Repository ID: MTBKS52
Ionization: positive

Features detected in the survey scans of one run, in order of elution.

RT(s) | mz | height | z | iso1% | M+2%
3 | 102.093 | 8.1e0 | - | - | -
4 | 100.940 | 5.1e0 | - | - | -
5 | 184.978 | 8.1e0 | - | - | -
5 | 126.971 | 4.1e0 | - | - | -
5 | 274.870 | 4.1e0 | - | - | -
7 | 139.963 | 1.2e1 | - | - | -
8 | 201.011 | 7.1e0 | - | - | -
8 | 151.956 | 4.1e0 | - | - | -
8 | 111.024 | 1.0e1 | - | - | -
8 | 156.963 | 8.9e0 | - | - | -
10 | 241.886 | 1.7e1 | - | - | -
10 | 112.954 | 7.1e0 | - | - | -
11 | 115.966 | 6.1e0 | - | - | -
11 | 239.888 | 3.0e0 | - | - | -
12 | 303.892 | 8.1e0 | - | - | -
12 | 144.965 | 4.3e0 | - | - | -
13 | 111.972 | 5.1e0 | - | - | -
14 | 139.022 | 5.1e0 | - | - | -
15 | 117.941 | 1.9e1 | - | - | -
15 | 297.085 | 5.1e0 | - | - | -
16 | 112.962 | 9.6e0 | - | - | -
16 | 111.031 | 4.1e0 | - | - | -
16 | 114.971 | 1.8e1 | - | - | -
16 | 102.012 | 5.1e0 | - | - | -
17 | 258.893 | 1.5e1 | - | - | -
17 | 135.946 | 1.1e1 | - | - | -
17 | 241.893 | 1.9e1 | - | - | -
17 | 171.148 | 3.0e0 | - | - | -
18 | 158.002 | 1.3e1 | - | - | -
18 | 102.090 | 7.1e0 | - | - | -
18 | 140.961 | 7.1e0 | - | - | -
18 | 101.967 | 5.1e0 | - | - | -
19 | 143.964 | 3.0e1 | - | - | -
19 | 144.956 | 5.6e0 | - | - | -
20 | 156.972 | 9.1e0 | - | - | -
20 | 100.512 | 4.1e0 | - | - | -
20 | 512.835 | 2.0e0 | - | - | -
21 | 303.888 | 8.1e0 | - | - | -
21 | 163.937 | 7.1e0 | - | - | -
21 | 154.970 | 6.1e0 | - | - | -
